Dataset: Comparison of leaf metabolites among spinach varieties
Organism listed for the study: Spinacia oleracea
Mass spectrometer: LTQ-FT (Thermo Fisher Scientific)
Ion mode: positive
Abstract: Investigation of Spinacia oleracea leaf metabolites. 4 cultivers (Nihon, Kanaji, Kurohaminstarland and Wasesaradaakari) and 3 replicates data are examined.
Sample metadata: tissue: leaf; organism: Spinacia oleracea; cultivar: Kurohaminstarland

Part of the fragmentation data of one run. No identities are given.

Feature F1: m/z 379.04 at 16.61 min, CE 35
309.98 318
310.97 999

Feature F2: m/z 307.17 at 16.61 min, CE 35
215.16 618
221.22 23
243.18 999
244.18 32
262.13 100
280.07 40
289.11 63

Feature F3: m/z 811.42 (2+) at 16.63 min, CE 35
666.35 163
680.35 632
722.84 148
736.78 999
737.49 266
788.44 205
793.60 116
1066.44 64
1164.54 108
1165.53 163

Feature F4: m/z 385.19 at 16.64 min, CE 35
137.24 50
145.25 91
183.24 80
205.19 75
223.21 999
241.22 55
289.17 114
331.07 71
349.14 295
367.10 300

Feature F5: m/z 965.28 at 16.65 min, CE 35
762.41 58
789.17 88
818.47 77
930.33 755
948.30 999

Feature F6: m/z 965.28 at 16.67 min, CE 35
755.23 999

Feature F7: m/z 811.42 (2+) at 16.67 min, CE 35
666.15 120
680.22 474
680.97 123
722.90 174
736.77 999
737.44 314
788.45 241
1164.64 108
1165.55 177
1222.56 97

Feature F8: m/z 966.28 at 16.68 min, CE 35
348.23 242
458.34 78
510.04 138
600.13 40
689.54 154
852.48 157
922.53 50
941.18 302
948.64 313
953.71 999

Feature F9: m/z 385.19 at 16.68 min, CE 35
183.05 56
205.20 130
223.15 999
241.39 81
289.29 133
317.96 74
348.54 82
349.27 291
367.20 242
376.23 132

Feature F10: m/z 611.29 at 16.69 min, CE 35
366.26 100
367.25 102
397.29 366
398.25 582
399.25 764
438.11 118
448.29 252
449.23 649
450.16 999
579.30 559

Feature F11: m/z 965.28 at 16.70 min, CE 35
508.61 219
807.35 289
906.17 999
929.63 61

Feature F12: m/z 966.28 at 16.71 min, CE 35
921.95 224
939.28 128
944.98 999
950.85 66
953.87 954

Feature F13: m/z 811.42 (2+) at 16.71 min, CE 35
666.56 132
680.20 509
680.85 150
722.95 186
736.72 999
737.44 291
788.30 167
793.64 136
1165.52 186
1222.57 83

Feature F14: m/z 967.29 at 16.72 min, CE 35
575.31 515
615.42 64
623.03 100
799.29 172
805.36 999
833.27 295
949.20 296
951.10 624

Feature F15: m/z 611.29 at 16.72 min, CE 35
195.22 114
196.17 101
397.23 307
398.18 632
399.21 724
438.14 95
448.24 198
449.19 603
450.25 999
579.35 388

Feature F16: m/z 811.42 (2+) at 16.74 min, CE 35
666.33 141
680.26 463
680.96 118
722.75 110
736.78 999
737.46 291
788.30 157
1164.72 80
1165.55 135
1222.49 81

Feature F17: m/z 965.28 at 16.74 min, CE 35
310.58 206
501.28 231
525.15 225
741.07 471
814.63 228
818.16 999

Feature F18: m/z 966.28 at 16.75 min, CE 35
674.98 133
740.52 181
835.62 73
842.09 166
944.30 336
948.83 105
953.65 999

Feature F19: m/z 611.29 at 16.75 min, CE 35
367.25 124
397.21 396
398.26 672
399.33 920
437.18 131
438.18 118
448.22 288
449.23 896
450.20 999
579.23 552

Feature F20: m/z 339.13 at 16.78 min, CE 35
177.18 213
230.97 286
265.11 166
293.37 205
302.21 187
303.01 327
308.52 163
317.23 152
320.49 679
321.16 999

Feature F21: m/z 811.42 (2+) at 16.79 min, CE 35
666.33 199
680.20 520
681.03 283
722.80 133
736.75 999
737.47 330
788.42 179
793.65 82
1165.48 200
1222.53 94

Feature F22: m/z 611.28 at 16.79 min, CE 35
195.15 144
367.23 110
397.25 333
398.27 658
399.20 888
437.11 104
448.21 188
449.22 490
450.22 999
579.22 424

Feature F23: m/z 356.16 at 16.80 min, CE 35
127.23 71
231.04 728
248.83 320
284.91 74
302.12 175
302.92 999
320.41 890
321.08 498
337.94 178
338.73 641

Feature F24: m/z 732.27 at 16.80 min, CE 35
436.16 999
484.09 620
559.10 270
674.27 324
684.32 450
688.17 438
690.75 412
694.74 264
709.69 589
714.10 624

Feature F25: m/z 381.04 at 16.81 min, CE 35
311.93 309
312.97 999

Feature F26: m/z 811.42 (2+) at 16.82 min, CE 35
666.22 177
680.17 490
680.87 133
723.01 146
736.77 999
737.43 327
788.46 261
793.62 108
1164.49 89
1165.53 214

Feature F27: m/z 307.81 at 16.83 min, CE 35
179.12 41
202.12 45
244.15 215
265.89 61
280.06 251
282.74 249
288.66 41
292.03 314
293.01 105
298.72 999

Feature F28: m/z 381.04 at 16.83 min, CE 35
311.98 309
312.99 999

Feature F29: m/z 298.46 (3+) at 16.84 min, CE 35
273.29 74
282.66 124
289.29 161
347.35 87
380.91 24
387.68 25
397.78 36
403.48 33
411.83 999
425.83 247

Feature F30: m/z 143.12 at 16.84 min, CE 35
97.21 42
102.17 168
115.17 25
121.93 21
122.76 65
125.24 999

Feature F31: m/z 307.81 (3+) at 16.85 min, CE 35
282.54 23
298.57 50
347.26 34
397.67 33
411.83 999
425.81 123

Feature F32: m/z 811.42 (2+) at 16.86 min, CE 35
666.21 160
680.25 524
680.97 168
722.92 173
736.76 999
737.45 312
788.46 188
1066.47 85
1164.53 99
1165.53 197

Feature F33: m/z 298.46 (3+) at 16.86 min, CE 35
273.31 84
282.67 209
289.31 212
347.18 96
387.68 30
397.74 40
403.32 28
411.67 999
412.32 305
425.82 315

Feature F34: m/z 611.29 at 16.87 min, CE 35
195.14 115
397.29 498
398.22 673
399.19 999
438.23 152
448.18 252
449.19 807
450.18 956
579.20 497
593.32 121

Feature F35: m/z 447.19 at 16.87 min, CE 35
365.67 22
401.85 26
410.45 260
411.39 315
415.62 96
424.37 796
433.37 999
438.12 113
438.87 137

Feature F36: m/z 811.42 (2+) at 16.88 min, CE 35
666.40 153
679.85 97
680.48 490
722.91 177
736.78 999
737.59 275
788.44 209
793.50 131
1164.54 98
1165.51 187

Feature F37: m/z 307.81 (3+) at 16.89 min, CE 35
292.09 29
298.65 52
347.16 21
397.86 39
411.84 999
425.68 82
426.32 35

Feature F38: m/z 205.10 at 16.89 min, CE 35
188.16 999

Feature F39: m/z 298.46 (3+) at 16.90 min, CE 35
273.25 64
282.66 158
289.28 140
347.33 90
387.83 31
397.82 30
403.13 24
411.81 999
425.86 232

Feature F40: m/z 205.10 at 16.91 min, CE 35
188.11 999

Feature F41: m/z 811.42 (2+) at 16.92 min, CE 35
666.21 128
680.41 419
722.77 113
728.11 56
736.92 999
788.54 141
793.64 87
1164.57 69
1165.51 147
1222.58 89

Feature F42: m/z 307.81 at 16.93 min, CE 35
179.13 208
202.11 232
244.11 585
266.18 271
280.01 520
282.65 280
289.26 159
291.92 163
292.72 260
298.64 999

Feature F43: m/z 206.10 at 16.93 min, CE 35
188.34 107
189.15 999

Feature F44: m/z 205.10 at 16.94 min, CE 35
188.14 999

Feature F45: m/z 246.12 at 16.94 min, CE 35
171.05 207
190.10 187
202.29 207
203.98 999
205.13 369
215.05 243
217.25 280
218.32 241
223.23 183
228.18 480

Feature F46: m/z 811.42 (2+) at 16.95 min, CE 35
666.22 163
680.22 495
680.91 165
722.91 162
736.73 999
737.58 306
788.60 182
1164.54 124
1165.56 215
1222.58 97

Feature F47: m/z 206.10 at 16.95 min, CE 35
188.34 151
189.13 999

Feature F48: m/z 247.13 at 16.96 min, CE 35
146.19 94
201.13 781
202.35 89
204.95 199
206.26 118
218.15 225
219.19 142
229.20 999
235.70 107
238.18 370

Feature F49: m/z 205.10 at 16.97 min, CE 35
188.12 999

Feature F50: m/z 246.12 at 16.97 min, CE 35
176.14 266
184.72 260
200.18 603
203.20 223
204.08 999
205.08 436
218.27 771
228.15 639
229.23 246
236.89 209

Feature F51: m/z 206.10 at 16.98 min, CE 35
188.18 129
189.16 999

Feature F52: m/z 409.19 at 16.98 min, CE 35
146.12 46
188.18 392
205.15 999
391.26 39

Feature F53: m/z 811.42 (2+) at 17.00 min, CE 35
666.36 174
680.21 508
680.92 190
722.70 115
736.73 999
737.43 268
788.30 162
793.73 133
1165.49 189
1222.53 79

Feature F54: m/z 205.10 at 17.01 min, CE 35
188.14 999

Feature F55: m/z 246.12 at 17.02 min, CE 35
170.07 126
171.11 185
200.20 198
203.99 999
205.14 250
210.22 154
211.15 153
228.00 502
229.09 238
237.75 440

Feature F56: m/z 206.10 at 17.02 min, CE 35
188.26 120
189.14 999

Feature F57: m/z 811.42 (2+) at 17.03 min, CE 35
666.21 101
680.24 545
680.98 144
722.89 225
736.83 999
737.53 236
788.42 219
793.52 180
1164.59 107
1165.49 173

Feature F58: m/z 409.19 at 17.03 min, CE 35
165.14 60
188.18 431
205.14 999
338.30 375
355.41 116
359.47 169
360.40 74
362.94 62
391.15 70
400.84 88

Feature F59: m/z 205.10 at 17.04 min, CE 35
188.13 999

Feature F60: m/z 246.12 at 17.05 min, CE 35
176.33 247
180.09 320
200.22 202
203.00 206
204.16 999
205.02 384
218.16 492
228.02 424
229.21 488
237.07 344
